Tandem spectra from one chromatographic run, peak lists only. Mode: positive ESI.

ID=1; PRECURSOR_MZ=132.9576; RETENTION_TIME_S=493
m/z (Th) & norm. int. \\
105.0025 & 100.0 \\
86.9920 & 73.4 \\
68.9816 & 44.8 \\
119.0181 & 17.7 \\
123.0130 & 15.7 \\
104.9070 & 8.9 \\
56.9418 & 6.7 \\
91.0233 & 5.2 \\
105.0691 & 4.8 \\
72.9365 & 4.4 \\
101.0076 & 3.1 \\
58.9973 & 2.5 \\
77.0077 & 2.2 \\
95.0483 & 2.2 \\

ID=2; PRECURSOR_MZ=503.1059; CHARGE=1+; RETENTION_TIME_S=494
m/z (Th) & norm. int. \\
299.0601 & 100.0 \\
167.0546 & 63.1 \\
344.9745 & 29.5 \\
91.0568 & 28.2 \\
149.0441 & 27.9 \\
73.0464 & 23.8 \\
415.0344 & 15.6 \\
239.0937 & 15.1 \\
281.0503 & 11.1 \\
359.0267 & 10.4 \\
107.9662 & 7.9 \\
283.0285 & 5.5 \\
326.9669 & 2.6 \\
221.0827 & 2.4 \\

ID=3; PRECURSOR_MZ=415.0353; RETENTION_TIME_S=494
m/z (Th) & norm. int. \\
344.9750 & 100.0 \\
91.0565 & 96.8 \\
73.0460 & 68.2 \\
415.0351 & 24.9 \\
107.9656 & 5.9 \\
326.9655 & 5.6 \\
313.2047 & 4.8 \\
80.9469 & 3.7 \\
61.0099 & 3.3 \\
75.0254 & 3.0 \\
345.0245 & 2.4 \\
399.0018 & 2.4 \\
167.0536 & 2.2 \\
302.1446 & 2.1 \\

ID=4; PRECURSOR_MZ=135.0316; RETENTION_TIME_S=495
m/z (Th) & norm. int. \\
84.9590 & 100.0 \\
56.9643 & 44.1 \\
102.9694 & 12.4 \\
70.9796 & 10.2 \\
88.9898 & 7.5 \\
107.0001 & 6.9 \\
95.0484 & 2.3 \\
79.0536 & 2.1 \\
120.9799 & 2.0 \\

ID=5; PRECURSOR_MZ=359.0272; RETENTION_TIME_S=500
m/z (Th) & norm. int. \\
359.0270 & 100.0 \\
91.0566 & 85.5 \\
344.9759 & 71.7 \\
73.0461 & 67.2 \\
324.9864 & 13.4 \\
342.9968 & 11.0 \\
341.0172 & 9.3 \\
313.2042 & 7.0 \\
93.0532 & 5.5 \\
61.0101 & 5.2 \\
326.9692 & 5.2 \\
331.2146 & 5.2 \\
107.0513 & 4.3 \\
57.0694 & 3.3 \\

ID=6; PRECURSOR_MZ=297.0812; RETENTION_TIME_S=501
m/z (Th) & norm. int. \\
283.0292 & 100.0 \\
285.0451 & 30.4 \\
84.9589 & 22.2 \\
266.9977 & 12.7 \\
285.0116 & 5.1 \\
91.0566 & 4.5 \\
265.0182 & 4.3 \\
269.0145 & 4.2 \\
73.0463 & 3.8 \\
69.0693 & 3.5 \\
57.0695 & 3.4 \\
116.0502 & 2.9 \\
60.9725 & 2.9 \\
281.0135 & 2.7 \\

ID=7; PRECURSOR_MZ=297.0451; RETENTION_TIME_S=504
m/z (Th) & norm. int. \\
283.0290 & 100.0 \\
297.0447 & 91.2 \\
285.0448 & 36.3 \\
84.9588 & 29.1 \\
266.9986 & 23.2 \\
91.0564 & 10.3 \\
73.0460 & 8.2 \\
269.0133 & 7.5 \\
265.0185 & 5.6 \\
267.0304 & 5.4 \\
57.0695 & 4.8 \\
285.0107 & 4.3 \\
225.0423 & 3.6 \\
69.0694 & 3.4 \\

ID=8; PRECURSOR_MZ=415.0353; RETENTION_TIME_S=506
m/z (Th) & norm. int. \\
344.9750 & 100.0 \\
91.0565 & 98.7 \\
73.0460 & 67.4 \\
415.0356 & 24.3 \\
107.9659 & 7.2 \\
326.9657 & 6.7 \\
61.0099 & 4.8 \\
80.9470 & 4.1 \\
345.0235 & 3.7 \\
313.2037 & 3.4 \\
399.0044 & 3.1 \\
331.2126 & 2.8 \\
302.1416 & 2.6 \\

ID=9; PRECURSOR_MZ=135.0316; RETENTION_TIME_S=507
m/z (Th) & norm. int. \\
84.9590 & 100.0 \\
56.9643 & 45.3 \\
102.9695 & 12.8 \\
70.9797 & 12.3 \\
88.9899 & 8.0 \\
107.0001 & 7.0 \\
120.9799 & 2.2 \\
79.0536 & 2.2 \\
95.0484 & 2.1 \\

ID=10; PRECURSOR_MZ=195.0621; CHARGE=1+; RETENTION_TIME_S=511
m/z (Th) & norm. int. \\
91.9546 & 100.0 \\
55.9339 & 92.8 \\
119.9494 & 53.2 \\
103.9546 & 24.2 \\
73.9442 & 22.6 \\
149.9598 & 21.4 \\
90.9468 & 20.2 \\
167.9703 & 10.8 \\
118.9415 & 9.6 \\
72.9366 & 6.3 \\
136.9521 & 6.2 \\
105.9702 & 5.6 \\
108.9575 & 4.9 \\
102.9468 & 4.8 \\

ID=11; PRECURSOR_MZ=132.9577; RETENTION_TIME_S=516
m/z (Th) & norm. int. \\
105.0024 & 100.0 \\
86.9920 & 76.3 \\
68.9816 & 46.0 \\
119.0180 & 18.4 \\
123.0130 & 15.6 \\
104.9070 & 8.6 \\
56.9418 & 6.2 \\
91.0232 & 5.1 \\
105.0690 & 4.7 \\
72.9365 & 3.9 \\
101.0076 & 2.9 \\
58.9973 & 2.8 \\
90.9469 & 2.3 \\
77.0077 & 2.2 \\

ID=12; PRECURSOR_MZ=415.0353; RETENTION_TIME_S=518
m/z (Th) & norm. int. \\
344.9751 & 100.0 \\
91.0565 & 93.5 \\
73.0461 & 63.9 \\
415.0353 & 23.3 \\
107.9658 & 7.2 \\
326.9651 & 5.3 \\
313.2036 & 4.6 \\
61.0099 & 3.7 \\
345.0240 & 3.6 \\
302.1421 & 2.9 \\
75.0255 & 2.8 \\
303.1454 & 2.5 \\
331.2130 & 2.4 \\
105.0724 & 2.4 \\

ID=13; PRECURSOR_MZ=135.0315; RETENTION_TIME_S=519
m/z (Th) & norm. int. \\
84.9589 & 100.0 \\
56.9643 & 46.9 \\
102.9694 & 12.8 \\
70.9797 & 12.6 \\
88.9898 & 9.0 \\
107.0001 & 7.3 \\
95.0484 & 2.5 \\
120.9799 & 2.4 \\
79.0536 & 2.4 \\

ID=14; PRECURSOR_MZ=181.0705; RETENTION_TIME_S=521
m/z (Th) & norm. int. \\
84.9590 & 100.0 \\
149.0225 & 34.5 \\
163.0382 & 16.9 \\
102.9695 & 12.0 \\
56.9643 & 8.0 \\
121.0277 & 7.0 \\
135.0433 & 3.9 \\
65.0380 & 3.9 \\
133.0276 & 2.8 \\
167.0548 & 2.6 \\
95.0484 & 2.4 \\
181.0701 & 2.1 \\
120.9800 & 2.1 \\
121.0386 & 2.0 \\

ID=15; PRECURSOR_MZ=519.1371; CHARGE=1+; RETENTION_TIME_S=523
m/z (Th) & norm. int. \\
300.0613 & 100.0 \\
299.0605 & 85.0 \\
167.0544 & 56.6 \\
107.9658 & 43.4 \\
91.0566 & 37.2 \\
149.0439 & 27.0 \\
73.0462 & 25.0 \\
345.9755 & 23.9 \\
344.9741 & 13.8 \\
168.0550 & 13.8 \\
416.0360 & 10.7 \\
281.0505 & 10.5 \\
240.0953 & 10.0 \\
359.0284 & 9.9 \\

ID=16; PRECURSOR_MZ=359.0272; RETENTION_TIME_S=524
m/z (Th) & norm. int. \\
359.0272 & 100.0 \\
91.0566 & 95.1 \\
344.9761 & 77.6 \\
73.0461 & 74.2 \\
342.9969 & 18.9 \\
324.9859 & 11.4 \\
341.0178 & 9.6 \\
313.2047 & 6.2 \\
326.9673 & 6.0 \\
331.2151 & 5.6 \\
61.0101 & 4.5 \\
57.0694 & 3.4 \\
79.0208 & 3.2 \\
107.0512 & 3.2 \\

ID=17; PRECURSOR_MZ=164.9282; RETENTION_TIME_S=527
m/z (Th) & norm. int. \\
105.0024 & 100.0 \\
119.0180 & 81.4 \\
86.9920 & 78.6 \\
68.9815 & 56.0 \\
137.0285 & 26.1 \\
56.9417 & 25.6 \\
104.9625 & 22.5 \\
90.9469 & 18.8 \\
123.0129 & 16.1 \\
132.9017 & 14.3 \\
72.9365 & 13.8 \\
101.0075 & 9.7 \\
104.9070 & 9.7 \\
91.0232 & 8.8 \\

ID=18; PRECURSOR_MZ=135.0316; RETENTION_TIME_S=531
m/z (Th) & norm. int. \\
84.9589 & 100.0 \\
56.9643 & 49.7 \\
70.9796 & 13.4 \\
102.9694 & 12.9 \\
88.9898 & 9.4 \\
107.0001 & 8.4 \\
79.0535 & 2.6 \\
95.0483 & 2.5 \\
120.9799 & 2.2 \\

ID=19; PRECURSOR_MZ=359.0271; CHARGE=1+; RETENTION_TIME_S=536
m/z (Th) & norm. int. \\
359.0270 & 100.0 \\
91.0566 & 85.5 \\
344.9759 & 80.8 \\
73.0461 & 66.1 \\
342.9967 & 17.2 \\
324.9867 & 9.7 \\
331.2154 & 8.6 \\
313.2050 & 8.5 \\
341.0166 & 6.5 \\
326.9659 & 5.8 \\
57.0696 & 4.0 \\
71.0851 & 3.6 \\
75.0255 & 3.1 \\
229.0093 & 3.1 \\

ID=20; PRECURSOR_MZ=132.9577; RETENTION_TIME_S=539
m/z (Th) & norm. int. \\
105.0024 & 100.0 \\
86.9920 & 74.4 \\
68.9815 & 47.3 \\
119.0180 & 18.4 \\
123.0129 & 16.0 \\
104.9070 & 8.7 \\
56.9417 & 7.0 \\
91.0232 & 5.3 \\
105.0690 & 5.1 \\
72.9365 & 4.7 \\
101.0075 & 3.5 \\
58.9973 & 2.6 \\
77.0077 & 2.4 \\
95.0483 & 2.3 \\

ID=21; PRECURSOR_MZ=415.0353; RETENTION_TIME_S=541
m/z (Th) & norm. int. \\
344.9750 & 100.0 \\
91.0565 & 94.1 \\
73.0460 & 63.7 \\
415.0353 & 27.3 \\
326.9649 & 7.0 \\
107.9658 & 6.7 \\
61.0100 & 3.9 \\
313.2031 & 3.5 \\
80.9472 & 3.4 \\
302.1423 & 3.2 \\
345.0236 & 2.9 \\
399.0013 & 2.7 \\
344.9248 & 2.5 \\
331.2147 & 2.2 \\

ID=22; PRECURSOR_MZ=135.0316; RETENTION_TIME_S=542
m/z (Th) & norm. int. \\
84.9590 & 100.0 \\
56.9643 & 48.3 \\
70.9797 & 14.7 \\
102.9695 & 12.7 \\
88.9899 & 10.0 \\
107.0001 & 8.3 \\
79.0536 & 4.6 \\
95.0484 & 3.6 \\
120.9799 & 2.3 \\
107.0484 & 2.0 \\

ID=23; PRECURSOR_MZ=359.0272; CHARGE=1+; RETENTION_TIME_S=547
m/z (Th) & norm. int. \\
359.0276 & 100.0 \\
91.0566 & 87.6 \\
344.9764 & 84.4 \\
73.0462 & 67.5 \\
342.9972 & 17.0 \\
324.9863 & 15.3 \\
313.2043 & 8.5 \\
341.0180 & 7.0 \\
326.9670 & 4.4 \\
295.1971 & 3.5 \\
331.2124 & 3.4 \\
74.9346 & 2.9 \\
316.8631 & 2.7 \\
105.1182 & 2.6 \\

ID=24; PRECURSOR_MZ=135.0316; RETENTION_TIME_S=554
m/z (Th) & norm. int. \\
84.9589 & 100.0 \\
56.9643 & 50.8 \\
70.9796 & 15.3 \\
102.9694 & 12.9 \\
88.9898 & 11.0 \\
107.0000 & 8.5 \\
95.0483 & 3.0 \\
79.0535 & 2.8 \\
120.9799 & 2.2 \\

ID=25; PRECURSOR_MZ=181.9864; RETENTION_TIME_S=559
m/z (Th) & norm. int. \\
84.9589 & 100.0 \\
150.0257 & 81.1 \\
164.0412 & 47.1 \\
55.9339 & 42.8 \\
85.9623 & 32.6 \\
90.9468 & 20.5 \\
121.9925 & 20.1 \\
91.9546 & 15.6 \\
136.0081 & 14.5 \\
122.0309 & 13.0 \\
149.0222 & 11.9 \\
56.9643 & 10.9 \\
136.0466 & 10.1 \\
119.9496 & 8.5 \\

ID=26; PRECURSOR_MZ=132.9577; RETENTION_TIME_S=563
m/z (Th) & norm. int. \\
105.0025 & 100.0 \\
86.9920 & 74.2 \\
68.9816 & 45.2 \\
119.0181 & 18.1 \\
123.0130 & 15.4 \\
104.9070 & 8.0 \\
56.9418 & 6.5 \\
91.0233 & 5.4 \\
105.0691 & 4.7 \\
101.0076 & 3.8 \\
72.9365 & 3.1 \\
58.9974 & 2.6 \\
77.0077 & 2.4 \\

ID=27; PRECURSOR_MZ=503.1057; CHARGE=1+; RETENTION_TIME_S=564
m/z (Th) & norm. int. \\
299.0601 & 100.0 \\
167.0546 & 62.5 \\
344.9744 & 31.0 \\
91.0568 & 29.9 \\
149.0441 & 27.3 \\
73.0463 & 23.8 \\
415.0338 & 16.5 \\
239.0935 & 15.7 \\
359.0262 & 12.4 \\
281.0504 & 10.1 \\
107.9662 & 9.5 \\
283.0290 & 6.2 \\
221.0826 & 2.9 \\
349.1292 & 2.5 \\

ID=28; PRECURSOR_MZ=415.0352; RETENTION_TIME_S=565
m/z (Th) & norm. int. \\
344.9747 & 100.0 \\
91.0564 & 87.9 \\
73.0460 & 68.9 \\
415.0339 & 23.0 \\
326.9646 & 6.8 \\
107.9655 & 6.4 \\
80.9471 & 4.4 \\
313.2046 & 4.2 \\
302.1418 & 2.9 \\
399.0018 & 2.6 \\
75.0253 & 2.5 \\
105.0727 & 2.4 \\
345.0455 & 2.4 \\
61.0099 & 2.1 \\

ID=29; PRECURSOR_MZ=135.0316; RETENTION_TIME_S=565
m/z (Th) & norm. int. \\
84.9590 & 100.0 \\
56.9643 & 52.3 \\
70.9797 & 16.9 \\
102.9695 & 12.5 \\
88.9899 & 11.5 \\
107.0001 & 8.4 \\
95.0484 & 3.0 \\
79.0536 & 2.9 \\
120.9799 & 2.3 \\

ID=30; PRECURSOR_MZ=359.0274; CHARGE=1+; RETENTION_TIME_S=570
m/z (Th) & norm. int. \\
359.0261 & 100.0 \\
91.0566 & 91.2 \\
344.9755 & 89.1 \\
73.0462 & 72.1 \\
342.9959 & 14.8 \\
324.9843 & 13.1 \\
313.2043 & 11.1 \\
326.9663 & 9.0 \\
341.0178 & 8.3 \\
331.2145 & 7.6 \\
57.0695 & 4.1 \\
276.3354 & 3.2 \\
50.9324 & 2.9 \\

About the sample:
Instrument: Orbitrap Fusion Lumos
Method: C18 HSS T3, positive mode
Run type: blank
Title: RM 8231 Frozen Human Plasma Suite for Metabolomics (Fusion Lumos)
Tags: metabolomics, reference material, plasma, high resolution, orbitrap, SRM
